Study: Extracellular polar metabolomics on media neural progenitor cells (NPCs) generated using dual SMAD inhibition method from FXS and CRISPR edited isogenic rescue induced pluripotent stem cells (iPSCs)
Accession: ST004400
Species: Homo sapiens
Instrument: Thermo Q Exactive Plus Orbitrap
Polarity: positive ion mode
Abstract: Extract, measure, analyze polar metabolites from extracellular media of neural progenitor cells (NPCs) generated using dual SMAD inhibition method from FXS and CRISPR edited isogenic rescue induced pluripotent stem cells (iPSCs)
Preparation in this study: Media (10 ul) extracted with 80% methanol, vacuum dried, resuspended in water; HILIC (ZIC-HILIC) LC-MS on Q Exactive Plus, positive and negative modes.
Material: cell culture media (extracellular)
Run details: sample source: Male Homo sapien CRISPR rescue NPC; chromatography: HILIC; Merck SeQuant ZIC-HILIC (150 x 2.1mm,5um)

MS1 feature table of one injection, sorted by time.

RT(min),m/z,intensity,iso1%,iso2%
6.10,266.074,1.1e5,-,-
6.10,87.056,7.0e4,-,-
6.10,476.306,6.0e4,-,-
6.12,155.118,3.4e5,-,-
6.12,132.121,3.4e5,-,-
6.12,183.092,2.2e5,-,-
6.12,169.076,1.9e5,-,-
6.12,143.154,1.6e5,-,-
6.12,99.056,1.5e5,-,-
6.12,142.050,1.3e5,-,-
6.12,248.170,8.0e4,-,-
6.12,494.157,7.6e4,-,-
6.12,82.066,6.6e4,-,-
6.15,134.081,1.7e5,-,-
6.15,127.058,1.2e5,-,-
6.15,119.086,1.1e5,-,-
6.15,192.138,8.0e4,-,-
6.15,141.051,7.8e4,-,-
6.15,253.147,5.5e4,-,-
6.17,135.092,1.7e5,-,-
6.17,261.030,1.6e5,-,-
6.17,112.112,8.4e4,-,-
6.17,111.044,6.8e4,-,-
6.17,355.367,5.6e4,-,-
6.19,139.086,4.5e5,-,-
6.19,282.119,3.2e5,-,-
6.19,150.077,2.9e5,-,-
6.19,148.116,2.2e5,-,-
6.19,212.118,1.6e5,-,-
6.19,199.086,1.4e5,-,-
6.19,236.149,1.2e5,-,-
6.19,180.088,9.5e4,-,-
6.19,381.078,9.1e4,-,-
6.19,140.126,8.2e4,-,-
6.19,210.133,7.9e4,-,-
6.19,116.126,7.9e4,-,-
6.19,365.157,7.9e4,-,-
6.19,162.076,7.8e4,-,-
6.19,193.118,7.3e4,-,-
6.19,122.096,6.3e4,-,-
6.19,138.091,5.7e4,-,-
6.22,102.128,4.5e5,-,-
6.22,208.108,9.8e4,-,-
6.22,163.098,9.6e4,-,-
6.22,177.095,6.1e4,-,-
6.24,167.154,2.2e5,-,-
6.24,128.953,1.8e5,-,-
6.24,166.107,1.1e5,-,-
6.24,119.060,8.2e4,-,-
6.24,108.045,7.4e4,-,-
6.24,149.082,7.2e4,-,-
6.24,133.133,6.8e4,-,-
6.24,160.181,6.3e4,-,-
6.24,296.045,6.2e4,-,-
6.24,332.330,5.8e4,-,-
6.27,195.122,2.2e5,-,-
6.27,163.144,5.8e4,-,-
6.29,118.082,2.0e5,-,-
6.29,147.076,1.2e5,-,-
6.29,163.112,6.6e4,-,-
6.31,261.144,8.3e4,-,-
6.31,190.012,8.1e4,-,-
6.31,405.199,6.4e4,-,-
6.31,211.144,5.3e4,-,-
6.31,237.123,5.1e4,-,-
6.31,340.376,5.0e4,-,-
6.36,174.038,3.3e5,-,-
6.36,190.144,3.2e5,-,-
6.36,178.107,1.6e5,-,-
6.36,333.168,8.7e4,-,-
6.36,124.041,8.1e4,-,-
6.36,161.096,6.9e4,-,-
6.36,153.121,6.8e4,-,-
6.36,142.123,6.6e4,-,-
6.36,164.082,6.4e4,-,-
6.36,282.202,5.3e4,-,-
6.39,172.116,3.5e5,-,-
6.39,121.032,3.2e5,-,-
6.39,241.154,1.4e5,-,-
6.39,151.097,1.3e5,-,-
6.39,120.093,1.0e5,-,-
6.39,215.094,9.5e4,-,-
6.41,80.050,3.5e5,-,-
6.41,190.107,2.7e5,-,-
6.41,196.063,2.2e5,-,-
6.41,222.108,1.6e5,-,-
6.41,182.084,1.4e5,-,-
6.41,214.126,9.8e4,-,-
6.41,221.092,9.4e4,-,-
6.41,103.123,7.5e4,-,-
6.41,122.086,7.2e4,-,-
6.43,314.138,2.4e5,-,-
6.43,298.161,1.5e5,-,-
6.43,316.189,1.3e5,-,-
6.43,374.213,1.3e5,-,-
6.43,260.112,1.1e5,-,-
6.43,170.092,1.1e5,-,-
6.43,336.120,1.1e5,-,-
6.43,171.076,9.1e4,-,-
6.43,200.058,8.9e4,-,-
